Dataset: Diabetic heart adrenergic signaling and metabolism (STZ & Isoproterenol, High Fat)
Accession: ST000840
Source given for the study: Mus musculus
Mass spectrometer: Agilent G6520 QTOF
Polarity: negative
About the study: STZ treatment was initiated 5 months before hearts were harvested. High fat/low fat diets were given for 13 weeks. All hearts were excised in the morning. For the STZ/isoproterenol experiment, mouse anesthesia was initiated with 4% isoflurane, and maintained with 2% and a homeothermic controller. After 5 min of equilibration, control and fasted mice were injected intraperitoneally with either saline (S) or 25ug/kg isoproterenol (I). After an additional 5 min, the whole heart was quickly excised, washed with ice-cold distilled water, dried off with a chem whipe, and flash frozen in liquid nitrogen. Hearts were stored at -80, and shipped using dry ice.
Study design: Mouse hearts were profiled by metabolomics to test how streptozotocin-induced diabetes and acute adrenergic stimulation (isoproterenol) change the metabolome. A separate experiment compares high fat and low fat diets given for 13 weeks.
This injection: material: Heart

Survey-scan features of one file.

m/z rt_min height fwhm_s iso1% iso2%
261.126 27.36 7.6e2 9 - -
275.109 27.38 1.4e3 63 - -
637.215 27.38 1.1e3 9 - -
517.142 27.38 1.1e3 21 - -
522.121 27.38 8.3e2 7 - -
318.885 27.38 7.6e2 6 - -
618.349 27.38 7.0e2 21 - -
440.875 27.38 6.9e2 43 - -
579.080 27.40 1.4e3 15 53 66
297.825 27.40 8.3e2 76 - -
318.149 27.40 7.6e2 35 - -
392.284 27.40 7.3e2 12 - -
474.273 27.40 7.0e2 7 - -
297.156 27.41 1.4e3 10 - -
309.176 27.41 1.2e3 7 - -
617.347 27.41 9.9e2 7 - -
345.084 27.41 7.1e2 15 - -
463.120 27.43 1.5e3 12 39 -
462.274 27.43 1.0e3 12 - -
644.960 27.43 8.0e2 7 - -
347.211 27.43 7.5e2 18 - -
335.190 27.43 7.2e2 11 - -
539.150 27.43 6.8e2 8 - -
569.101 27.45 1.4e3 19 43 -
279.165 27.45 1.3e3 14 - -
587.109 27.45 1.0e3 17 - -
280.988 27.45 7.7e2 8 - -
259.925 27.46 1.2e3 5 - -
208.074 27.48 1.6e3 116 - -
470.264 27.48 6.9e2 15 - -
365.229 27.51 7.2e2 20 - -
291.098 27.51 7.0e2 9 - -
408.282 27.53 9.5e2 19 - -
714.190 27.53 8.7e2 30 - -
233.049 27.55 1.4e3 9 - -
416.268 27.55 1.2e3 13 - -
171.138 27.55 8.3e2 23 - -
408.276 27.55 8.1e2 10 - -
271.229 27.55 7.0e2 7 - -
475.305 27.58 1.1e3 9 - -
253.021 27.58 7.3e2 8 - -
294.890 27.58 6.8e2 20 - -
367.236 27.59 1.3e3 7 - -
330.980 27.59 1.2e3 32 - -
392.290 27.59 9.3e2 9 - -
291.103 27.59 7.7e2 35 - -
499.290 27.59 7.0e2 13 - -
259.924 27.61 1.5e3 46 - -
515.278 27.61 8.7e2 10 - -
448.267 27.61 7.8e2 8 - -
313.912 27.61 7.3e2 34 - -
347.214 27.61 7.3e2 22 - -
520.121 27.63 1.0e3 7 - -
209.067 27.63 7.9e2 14 - -
120.039 27.63 6.9e2 24 - -
588.959 27.64 7.8e2 10 - -
281.252 27.66 9.6e2 32 - -
136.893 27.66 9.3e2 32 - -
392.285 27.66 8.5e2 6 - -
339.040 27.66 8.4e2 10 - -
289.910 27.66 8.3e2 32 - -
465.278 27.66 7.6e2 12 - -
671.344 27.66 7.0e2 25 - -
285.101 27.68 1.2e3 14 - -
349.205 27.68 1.1e3 8 - -
327.025 27.68 7.9e2 11 - -
111.003 27.68 6.9e2 15 - -
249.042 27.69 1.3e3 5 - -
161.844 27.71 9.6e2 78 - -
345.090 27.73 9.4e2 12 - -
448.270 27.73 9.0e2 21 - -
518.154 27.73 8.4e2 29 - -
693.971 27.73 7.4e2 70 - -
275.107 27.74 1.3e3 14 - -
715.186 27.74 1.2e3 24 - -
285.095 27.76 1.2e3 10 - -
381.232 27.76 1.1e3 7 - -
501.267 27.78 1.1e3 13 - -
515.287 27.78 1.0e3 20 - -
958.240 27.78 9.6e2 11 - -
469.277 27.78 8.1e2 29 - -
617.349 27.79 1.0e3 43 - -
425.261 27.79 9.9e2 5 - -
466.135 27.79 9.3e2 7 - -
318.889 27.79 8.1e2 50 - -
513.293 27.81 9.8e2 12 - -
444.975 27.83 7.9e2 41 - -
470.269 27.83 6.9e2 9 - -
418.246 27.84 8.1e2 19 - -
490.289 27.84 8.0e2 15 - -
120.039 27.84 6.8e2 7 - -
314.908 27.86 1.1e3 175 - -
350.863 27.86 1.0e3 74 - -
503.281 27.86 9.5e2 9 - -
366.892 27.86 9.3e2 32 - -
1159.992 27.86 9.0e2 75 - -
447.271 27.88 1.4e3 8 - -
249.038 27.88 1.1e3 16 - -
159.847 27.88 9.0e2 80 - -
380.907 27.88 8.1e2 17 - -
